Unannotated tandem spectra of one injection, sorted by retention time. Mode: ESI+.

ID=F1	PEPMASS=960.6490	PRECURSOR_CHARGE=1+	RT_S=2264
n,m/z (Th),Int. [%]
1,340.3542,3
2,621.3447,36
3,622.3801,100
4,623.3561,84
END

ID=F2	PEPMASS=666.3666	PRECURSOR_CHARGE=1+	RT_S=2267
n,m/z (Th),Int. [%]
1,215.1432,3
2,223.0520,3
3,271.2061,6
4,279.1145,8
5,335.1774,10
6,433.1547,6
7,453.1228,7
8,509.1854,39
9,565.2484,14
10,621.3102,100
END

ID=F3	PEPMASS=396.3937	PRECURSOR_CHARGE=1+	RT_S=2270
n,m/z (Th),Int. [%]
1,128.9536,2
2,141.0701,4
3,143.0857,4
4,147.0207,3
5,159.0806,13
6,175.0155,6
7,183.0208,2
8,195.0562,3
9,205.0418,6
10,211.0529,3
11,223.0520,100
12,239.0467,5
13,241.0627,29
14,284.3307,3
15,303.0194,2
16,396.3930,3
END

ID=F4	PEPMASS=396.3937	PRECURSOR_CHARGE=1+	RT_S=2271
n,m/z (Th),Int. [%]
1,109.0838,2
2,143.1327,2
3,158.9678,4
4,169.1332,2
5,180.1252,2
6,205.2245,3
7,223.0052,100
8,223.7651,2
9,241.0438,15
10,253.2307,2
11,267.2098,3
12,281.2902,3
13,282.2590,5
14,295.3427,2
15,298.3277,4
16,306.2672,4
17,311.0639,7
18,312.0530,3
19,313.8797,3
20,322.2791,2
21,336.3826,8
22,337.2199,8
23,338.0540,4
24,339.0879,6
25,350.3768,9
26,354.3105,3
27,355.2818,3
28,364.3167,2
29,366.4406,3
30,368.4384,6
31,378.3318,36
32,379.3315,19
END

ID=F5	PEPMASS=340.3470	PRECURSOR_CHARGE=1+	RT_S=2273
n,m/z (Th),Int. [%]
1,164.1277,2
2,227.2072,3
3,228.1907,2
4,241.2738,3
5,242.2175,3
6,255.2802,2
7,270.2671,3
8,284.3381,3
9,304.3293,8
10,305.3485,48
11,322.3927,19
12,323.3394,100
END

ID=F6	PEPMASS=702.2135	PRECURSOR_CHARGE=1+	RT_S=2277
n,m/z (Th),Int. [%]
1,191.0305,5
2,207.0063,8
3,223.0713,13
4,281.1584,13
5,297.1914,6
6,314.9652,7
7,339.2558,10
8,355.1570,18
9,359.0945,5
10,369.1961,6
11,371.1535,64
12,389.2313,5
13,429.1145,75
14,445.1667,100
15,484.4547,5
16,503.5256,6
17,519.1929,9
18,612.3957,5
19,617.3997,5
20,630.7389,5
21,641.8065,6
22,642.6857,6
23,643.5689,7
24,645.0689,6
25,646.4135,10
26,651.2514,6
27,658.2161,4
28,665.5148,13
29,666.6255,36
30,667.2657,43
31,676.3598,4
32,680.1233,4
33,683.6732,11
34,684.6205,22
35,685.5488,21
36,693.5779,6
END

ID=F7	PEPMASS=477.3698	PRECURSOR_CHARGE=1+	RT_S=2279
n,m/z (Th),Int. [%]
1,151.0684,6
2,207.1825,5
3,251.2500,5
4,271.3132,5
5,303.2566,5
6,320.1408,5
7,335.2187,5
8,337.2599,5
9,347.3131,5
10,357.1375,5
11,364.3902,5
12,373.3940,5
13,375.3429,6
14,378.4026,8
15,389.4542,4
16,392.0340,6
17,393.0228,5
18,405.4484,7
19,415.3560,5
20,417.2928,23
21,418.1972,12
22,419.3243,11
23,421.4272,29
24,431.4784,7
25,433.1372,10
26,433.9529,4
27,435.2705,8
28,436.3877,9
29,441.2962,8
30,444.9676,5
31,446.4569,5
32,458.5405,17
33,459.4557,100
34,460.3442,55
35,461.3857,11
36,468.9539,5
END

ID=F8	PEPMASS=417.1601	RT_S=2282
n,m/z (Th),Int. [%]
1,146.9567,4
2,165.0481,4
3,205.0655,2
4,211.0602,3
5,215.0656,15
6,223.0431,9
7,228.9478,9
8,239.2714,3
9,271.2652,5
10,279.0613,33
11,305.1077,20
12,335.1095,29
13,357.1608,2
14,359.0934,2
15,361.1031,100
16,362.1590,3
17,399.2841,9
18,400.4351,2
END

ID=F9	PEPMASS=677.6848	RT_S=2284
n,m/z (Th),Int. [%]
1,184.1189,3
2,259.0988,2
3,305.3785,3
4,322.3746,6
5,338.3393,62
6,339.3400,100
7,340.3552,48
8,441.5099,5
9,517.7032,2
10,589.5364,2
11,593.2679,2
12,603.7145,2
13,617.7531,5
14,621.3946,6
15,622.4692,3
16,635.7933,2
17,659.6310,6
18,660.7146,7
19,661.5652,11
END

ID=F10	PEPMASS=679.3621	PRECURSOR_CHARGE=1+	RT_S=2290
n,m/z (Th),Int. [%]
1,183.9733,24
2,337.3336,22
3,349.1880,7
4,371.3454,17
5,377.4186,9
6,437.9587,18
7,449.2953,7
8,485.3699,10
9,499.4327,10
10,520.8918,15
11,539.4165,7
12,541.6210,9
13,544.4811,7
14,549.4950,13
15,579.6122,7
16,594.1657,22
17,602.4546,10
18,603.6310,10
19,605.2783,9
20,617.7168,12
21,618.9323,20
22,619.8993,8
23,621.2993,27
24,622.3889,9
25,623.2974,31
26,624.1647,9
27,633.5471,11
28,635.2296,12
29,636.5026,14
30,642.6847,7
31,643.8182,12
32,644.5941,13
33,647.7127,11
34,648.9637,13
35,661.5081,100
36,662.5658,98
END

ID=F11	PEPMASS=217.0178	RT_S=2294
n,m/z (Th),Int. [%]
1,115.1064,4
2,121.1007,2
3,123.1269,3
4,129.1395,5
5,155.0502,33
6,157.1084,100
7,158.0363,14
8,171.1819,4
9,173.1009,49
10,175.9458,13
11,189.0798,5
12,194.1591,2
13,199.0341,52
END

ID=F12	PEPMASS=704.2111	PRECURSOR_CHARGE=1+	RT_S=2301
n,m/z (Th),Int. [%]
1,183.9813,100
2,185.1049,6
3,222.9588,9
4,225.0405,13
5,357.1202,7
6,364.3170,4
7,371.2589,7
8,373.1485,10
9,429.2318,6
10,430.1345,7
11,431.2530,7
12,445.1152,16
13,447.1963,4
14,463.5675,6
15,505.1323,4
16,518.4705,4
17,519.6191,5
18,531.2706,5
19,563.7122,6
20,569.0294,4
21,589.9656,5
22,619.1408,11
23,622.7312,7
24,629.5576,5
25,644.0978,16
26,645.6541,6
27,659.9256,12
28,668.5099,7
29,669.3354,21
30,677.5530,9
31,683.2731,9
32,685.6526,20
33,686.5828,45
34,687.6202,16
35,695.1029,17
36,696.6781,5
END

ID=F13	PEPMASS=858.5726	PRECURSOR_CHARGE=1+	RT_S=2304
n,m/z (Th),Int. [%]
1,184.0734,100
2,198.9607,5
3,207.9985,13
4,301.0145,6
5,355.1070,6
6,398.3841,6
7,411.9578,5
8,435.2807,6
9,437.2309,6
10,465.1034,6
11,635.2596,6
12,739.9214,6
13,770.4627,6
14,771.4905,29
15,774.4855,6
16,774.5687,6
END

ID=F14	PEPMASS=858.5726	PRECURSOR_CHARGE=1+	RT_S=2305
n,m/z (Th),Int. [%]
1,184.0452,18
2,448.1672,9
3,481.3143,7
4,503.1731,12
5,514.5099,9
6,516.6738,8
7,522.3251,7
8,629.1970,10
9,644.7953,7
10,651.0991,8
11,651.7744,19
12,658.5209,9
13,659.6179,90
14,673.5215,100
15,674.4340,12
16,696.9355,7
17,734.2225,8
18,760.6523,18
19,764.7977,19
20,770.1846,13
21,771.4310,93
22,772.5739,14
23,773.1872,8
24,774.0935,30
25,777.2903,8
26,790.3168,14
27,793.1575,24
28,798.3268,53
29,800.5709,28
30,802.5408,7
31,822.5045,14
32,827.9301,11
33,829.9680,10
34,836.2967,10
35,840.7869,81
36,841.7068,10
END

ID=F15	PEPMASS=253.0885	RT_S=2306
n,m/z (Th),Int. [%]
1,59.0822,20
2,81.1105,3
3,83.0862,3
4,95.1242,5
5,97.0592,3
6,108.9928,9
7,111.0269,2
8,123.1454,3
9,125.0113,3
10,137.0190,4
11,138.0810,7
12,147.0874,2
13,151.0247,4
14,155.1351,3
15,159.1847,2
16,165.2130,5
17,169.0814,6
18,175.0110,6
19,179.1138,5
20,180.1244,3
21,192.9057,41
22,194.9265,48
23,196.0807,17
24,197.2468,5
25,207.2422,8
26,209.1573,4
27,210.9856,55
28,211.9454,2
29,217.2036,11
30,221.0894,3
31,222.1105,2
32,235.1350,100
33,236.1557,14
END

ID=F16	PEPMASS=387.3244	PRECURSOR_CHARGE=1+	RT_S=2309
n,m/z (Th),Int. [%]
1,173.1273,11
2,201.0941,100
3,202.0727,5
4,207.1855,2
5,219.0988,10
6,369.3267,16
7,370.3645,8
END

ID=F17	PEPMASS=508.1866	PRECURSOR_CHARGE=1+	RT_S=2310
n,m/z (Th),Int. [%]
1,223.0005,3
2,237.0060,46
3,279.1184,2
4,311.1426,2
5,314.3478,57
6,336.3778,3
7,391.3004,2
8,421.2605,2
9,423.1445,4
10,435.5028,3
11,445.3806,3
12,447.5382,3
13,448.4880,5
14,450.2728,7
15,451.0527,3
16,452.3113,3
17,453.1722,17
18,459.1556,100
19,464.1979,3
20,489.4948,20
21,490.4806,25
22,491.4713,47
END

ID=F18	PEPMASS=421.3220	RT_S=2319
n,m/z (Th),Int. [%]
1,71.0819,9
2,85.0980,20
3,113.1534,6
4,114.1199,5
5,127.1295,37
6,128.0622,31
7,129.0032,4
8,142.0878,5
9,149.0661,4
10,155.0116,4
11,257.1980,4
12,263.1302,7
13,275.3096,13
14,276.2619,34
15,277.1687,52
16,281.1553,6
17,285.2072,4
18,291.2590,8
19,293.1653,4
20,294.2438,13
21,295.2092,11
22,309.3307,6
23,333.1318,4
24,337.1649,6
25,339.1565,15
26,355.3964,10
27,361.1719,11
28,362.2548,5
29,363.3448,8
30,375.3922,9
31,376.4648,7
32,378.3803,4
33,385.4548,12
34,402.4345,4
35,403.4482,100
36,404.4874,17
END

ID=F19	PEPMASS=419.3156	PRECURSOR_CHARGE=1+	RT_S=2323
n,m/z (Th),Int. [%]
1,71.0189,9
2,85.0328,25
3,99.0372,3
4,113.0349,6
5,127.0196,79
6,141.0388,8
7,148.9290,8
8,261.0754,10
9,275.0563,100
10,279.1346,4
11,289.0935,11
12,293.1524,31
13,307.2150,2
14,401.3262,3
END

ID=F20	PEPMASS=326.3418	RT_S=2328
n,m/z (Th),Int. [%]
1,137.1012,1
2,174.9811,1
3,199.9962,1
4,224.0468,1
5,225.0956,1
6,241.0305,1
7,249.1385,1
8,251.0409,5
9,252.2120,1
10,266.1078,3
11,267.2195,4
12,268.2905,1
13,280.1353,1
14,281.1123,1
15,282.1532,1
16,283.1747,1
17,284.1222,1
18,285.0650,1
19,285.9165,1
20,290.1785,2
21,291.2515,1
22,308.2391,11
23,309.2558,12
24,318.2482,3
25,326.3466,100
END

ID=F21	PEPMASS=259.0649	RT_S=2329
n,m/z (Th),Int. [%]
1,80.9747,4
2,112.1133,5
3,123.0260,5
4,129.0140,7
5,135.1663,4
6,137.1551,4
7,143.1769,5
8,153.0686,6
9,155.2050,10
10,156.9349,19
11,161.1661,14
12,171.2035,12
13,174.0882,6
14,175.1028,16
15,177.1273,13
16,182.1120,7
17,185.1743,24
18,189.0025,20
19,199.2296,61
20,201.0394,53
21,203.1376,16
22,213.1644,3
23,217.2039,100
24,218.1482,17
25,223.1645,3
26,227.1439,6
27,229.1568,23
28,241.2337,97
29,242.1799,54
END

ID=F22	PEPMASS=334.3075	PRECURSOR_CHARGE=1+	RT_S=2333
n,m/z (Th),Int. [%]
1,101.0082,5
2,126.1645,4
3,135.1218,6
4,147.0950,6
5,164.1467,7
6,184.8719,2
7,187.0160,5
8,193.1140,4
9,210.1395,3
10,215.1879,5
11,220.1752,7
12,221.1459,6
13,222.1793,11
14,223.1515,4
15,236.2402,5
16,241.1577,5
17,243.2949,4
18,247.2306,3
19,250.0999,4
20,253.2823,4
21,273.1248,2
22,274.2581,20
23,276.1689,23
24,278.2298,5
25,290.1835,3
26,298.0756,9
27,302.9949,6
28,306.3396,13
29,316.2299,100
30,317.2414,20
END

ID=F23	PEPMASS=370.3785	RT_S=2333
n,m/z (Th),Int. [%]
1,106.0862,2
2,116.9680,11
3,128.9537,3
4,159.0148,2
5,195.0362,100
6,268.9499,6
7,300.3264,3
8,310.9969,8
9,329.0074,11
10,352.3584,5
11,353.0451,3
END

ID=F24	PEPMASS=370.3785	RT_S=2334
n,m/z (Th),Int. [%]
1,95.0649,3
2,106.0956,7
3,133.1029,3
4,161.0487,8
5,187.0666,3
6,195.0049,41
7,195.7819,4
8,202.1754,4
9,203.1771,3
10,210.1072,4
11,244.2163,4
12,256.1926,3
13,269.0031,8
14,284.6954,9
15,287.1175,4
16,289.0102,7
17,293.2478,3
18,295.1403,13
19,298.3589,3
20,308.2933,3
21,309.2222,10
22,310.3293,12
23,311.1776,11
24,312.0650,6
25,313.1687,4
26,315.2965,4
27,326.7920,6
28,328.1261,14
29,329.0600,100
30,329.7797,6
31,334.3510,8
32,335.2587,7
33,336.3507,3
34,353.2938,47
35,355.1314,7
36,362.3730,4
END

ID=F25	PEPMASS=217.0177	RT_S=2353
n,m/z (Th),Int. [%]
1,115.0765,8
2,147.1955,3
3,155.1007,42
4,156.9813,100
5,157.9899,13
6,173.0223,40
7,175.0458,14
8,176.0427,18
9,198.1953,4
10,199.1343,45
END

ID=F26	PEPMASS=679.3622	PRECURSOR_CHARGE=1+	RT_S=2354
n,m/z (Th),Int. [%]
1,184.0379,12
2,291.2550,5
3,295.2451,5
4,313.3830,6
5,335.2825,8
6,380.3012,6
7,391.4077,5
8,423.4633,8
9,443.3194,6
10,535.4837,8
11,536.1356,6
12,559.6373,8
13,563.5746,5
14,573.0446,7
15,592.4443,5
16,593.5671,7
17,594.2567,19
18,595.1563,7
19,597.0928,5
20,603.5359,5
21,609.5135,7
22,613.1821,6
23,619.5861,20
24,621.2276,35
25,622.1301,8
26,623.3005,9
27,633.6510,9
28,635.7615,16
29,637.4990,18
30,643.7578,6
31,648.1846,6
32,649.2383,5
33,660.5784,14
34,661.5724,75
35,662.5604,100
36,663.1716,7
END

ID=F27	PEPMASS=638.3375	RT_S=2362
n,m/z (Th),Int. [%]
1,139.8813,5
2,154.9212,5
3,158.1235,4
4,185.1869,5
5,268.3077,5
6,316.8315,5
7,319.2728,4
8,337.0212,9
9,338.0272,6
10,393.0841,14
11,394.0891,10
12,394.6963,5
13,427.1879,5
14,429.7106,4
15,429.7289,4
16,517.4988,5
17,525.1776,16
18,526.1830,51
19,581.2469,13
20,582.2458,100
END

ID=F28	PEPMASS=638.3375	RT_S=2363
n,m/z (Th),Int. [%]
1,446.4766,2
2,452.4938,2
3,468.4864,2
4,499.1805,2
5,510.1341,2
6,525.5844,5
7,526.3800,7
8,536.7589,2
9,539.6087,2
10,551.5604,4
11,553.0659,7
12,557.0685,2
13,578.6005,5
14,580.5716,8
15,581.4963,17
16,582.3493,100
17,594.9266,4
18,620.5210,20
19,621.5053,13
20,627.3213,3
21,629.7205,8
22,630.4722,3
END

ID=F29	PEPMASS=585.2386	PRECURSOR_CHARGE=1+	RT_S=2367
n,m/z (Th),Int. [%]
1,211.1422,22
2,340.0257,16
3,566.8309,9
4,568.1688,100
END

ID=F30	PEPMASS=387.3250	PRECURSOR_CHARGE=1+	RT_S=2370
n,m/z (Th),Int. [%]
1,173.1014,8
2,201.0605,100
3,202.1312,4
4,203.0679,2
5,219.0388,12
6,302.9507,2
7,327.1048,3
8,329.0026,2
9,331.1824,4
10,369.3281,9
11,370.3536,2
END

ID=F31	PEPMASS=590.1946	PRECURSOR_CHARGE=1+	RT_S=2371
n,m/z (Th),Int. [%]
1,273.3258,3
2,292.2733,3
3,335.2904,3
4,367.2340,4
5,389.0074,5
6,395.1967,4
7,418.3692,4
8,428.0449,5
9,430.3283,7
10,447.2443,4
11,453.2530,3
12,461.3452,4
13,474.3729,6
14,484.1171,3
15,488.5722,3
16,499.7787,3
17,505.1540,6
18,507.5102,3
19,508.1843,3
20,513.4526,3
21,527.0180,6
22,529.6105,17
23,530.7626,6
24,531.7357,5
25,532.5639,8
26,544.3218,5
27,546.6841,10
28,547.5317,4
29,548.4971,3
30,554.6318,8
31,555.5579,4
32,558.5334,5
33,571.5250,22
34,572.5384,36
35,573.4335,100
36,581.7123,5
END

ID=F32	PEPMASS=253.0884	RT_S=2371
n,m/z (Th),Int. [%]
1,98.0961,19
2,108.9264,62
3,116.9682,26
4,132.9631,20
5,138.1269,14
6,139.1114,20
7,150.9553,13
8,168.9840,68
9,178.1598,11
10,195.0365,13
11,196.1696,100
12,211.0313,9
13,228.8030,7
14,229.9241,20
15,235.1456,10
16,235.1664,11
17,235.2186,14
18,236.2018,33
19,239.9188,17
END

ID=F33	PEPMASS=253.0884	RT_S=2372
n,m/z (Th),Int. [%]
1,59.0793,29
2,97.0767,3
3,109.1139,3
4,118.9680,3
5,121.0447,2
6,123.0457,3
7,124.9944,3
8,137.1656,4
9,138.1667,3
10,139.0534,3
11,141.0994,4
12,151.0747,7
13,155.0008,6
14,169.0498,7
15,175.1650,6
16,177.0178,7
17,178.0278,4
18,179.1817,4
19,193.0510,43
20,195.0065,46
21,196.1353,24
22,197.1283,4
23,207.2649,7
24,210.9564,76
25,217.1513,16
26,234.1491,3
27,235.1530,100
END

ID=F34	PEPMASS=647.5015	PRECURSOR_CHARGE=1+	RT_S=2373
n,m/z (Th),Int. [%]
1,134.9182,3
2,157.1405,3
3,159.0545,3
4,175.1209,4
5,185.0258,3
6,203.1205,12
7,241.1297,4
8,251.0796,4
9,267.1367,3
10,269.2728,11
11,307.3117,3
12,339.3921,3
13,343.3760,3
14,359.2461,3
15,361.2234,100
16,447.7933,4
17,449.3353,3
18,453.3535,3
19,459.3189,3
20,530.5515,5
21,562.0971,4
22,563.5008,12
23,580.9410,3
24,585.5014,5
25,586.9125,3
26,587.6544,9
27,589.4409,8
28,590.1100,3
29,591.3768,4
30,603.8357,2
31,611.5980,4
32,617.6133,7
33,627.0232,2
34,629.5616,22
35,630.5472,5
36,638.4907,3
END

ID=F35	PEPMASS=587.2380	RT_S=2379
n,m/z (Th),Int. [%]
1,107.1235,44
2,123.1171,62
3,140.1424,45
4,211.2058,67
5,287.1989,41
6,289.0628,51
7,342.0007,100
8,350.1328,40
9,403.9354,43
10,426.9959,46
END

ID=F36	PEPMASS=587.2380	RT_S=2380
n,m/z (Th),Int. [%]
1,202.9040,3
2,211.1655,22
3,212.2073,3
4,213.2544,2
5,222.9859,2
6,262.9994,2
7,340.1185,4
8,341.0969,3
9,342.1386,10
10,384.9056,3
11,393.3406,3
12,443.0834,2
13,447.3768,10
14,453.1538,3
15,467.3323,3
16,470.9347,3
17,472.3411,2
18,474.5816,16
19,475.4650,6
20,485.5002,3
21,502.8788,3
22,505.2815,5
23,513.3695,5
24,524.6154,3
25,527.1541,9
26,529.3144,10
27,531.3685,2
28,543.5927,7
29,551.5078,5
30,560.8743,9
31,568.6669,21
32,569.6292,54
33,570.2689,100
34,578.7178,4
END

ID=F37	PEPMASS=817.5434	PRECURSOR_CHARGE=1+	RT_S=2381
n,m/z (Th),Int. [%]
1,177.0227,5
2,183.8422,27
3,208.8526,6
4,283.1729,15
5,295.3488,5
6,341.1726,6
7,443.6915,5
8,457.2380,12
9,459.4132,10
10,463.5500,6
11,479.4291,38
12,481.3773,15
13,507.4879,7
14,526.3622,5
15,541.6216,9
16,576.3579,20
17,600.4340,6
18,606.6724,5
19,631.9321,18
20,632.7613,100
21,642.6298,8
22,676.7830,12
23,679.4392,9
24,687.4447,10
25,688.4743,91
26,717.8762,6
27,719.6861,11
28,732.4203,9
29,733.0925,10
30,744.5479,66
31,750.3010,10
32,759.0267,7
33,760.0697,14
34,773.6299,9
35,799.6410,68
36,800.6501,64
END

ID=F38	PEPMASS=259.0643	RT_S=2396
n,m/z (Th),Int. [%]
1,81.1067,4
2,109.0851,7
3,120.9994,8
4,128.8979,3
5,133.0442,2
6,135.0167,7
7,147.0961,5
8,149.0831,17
9,156.9320,24
10,161.0692,9
11,163.1130,5
12,164.9591,6
13,171.0287,4
14,173.0864,7
15,175.1189,7
16,179.1200,5
17,185.0852,13
18,188.1995,5
19,197.0095,7
20,199.0414,23
21,200.9801,12
22,213.1365,24
23,215.1745,12
24,217.1142,31
25,223.1131,13
26,224.2370,8
27,229.1575,4
28,231.1289,6
29,241.1944,100
30,242.1735,10
31,243.1934,6
32,250.7980,6
33,259.0612,4
END

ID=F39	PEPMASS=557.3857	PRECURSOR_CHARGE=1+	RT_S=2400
n,m/z (Th),Int. [%]
1,155.1957,5
2,233.2037,5
3,293.1270,6
4,334.2243,5
5,344.1179,5
6,382.3422,6
7,427.3075,7
8,428.2176,5
9,451.2055,6
10,456.9936,5
11,469.4701,10
12,471.9182,24
13,472.9441,8
14,475.4872,11
15,485.3844,9
16,494.7766,5
17,497.3287,15
18,498.2809,5
19,499.2495,20
20,500.3547,6
21,501.5298,8
22,502.3580,4
23,503.5186,13
24,511.3339,5
25,512.5090,9
26,513.5063,5
27,515.4249,5
28,516.0721,6
29,517.0867,6
30,517.9775,6
31,521.5867,7
32,522.4506,14
33,539.4063,100
34,540.4105,38
35,548.6644,14
36,549.6441,8
END

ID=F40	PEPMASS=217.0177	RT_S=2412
n,m/z (Th),Int. [%]
1,109.1107,4
2,110.9891,5
3,114.0876,3
4,115.0704,4
5,129.1286,6
6,155.1486,44
7,157.0411,100
8,157.8614,15
9,161.1594,9
10,173.1060,67
11,175.1088,15
12,176.0232,33
13,194.0275,4
14,198.1671,6
15,199.1301,81
16,200.1164,4
END

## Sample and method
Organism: Homo sapiens
Acquired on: LTQ Orbitrap Velos
Preparation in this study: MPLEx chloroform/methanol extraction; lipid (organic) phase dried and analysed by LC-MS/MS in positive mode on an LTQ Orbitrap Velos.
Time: 24 hours
Treatment: MERS-CoV expressing RFP infection
Method: lipidomics, positive mode
Material: Calu-3 2B4 cells
Dataset: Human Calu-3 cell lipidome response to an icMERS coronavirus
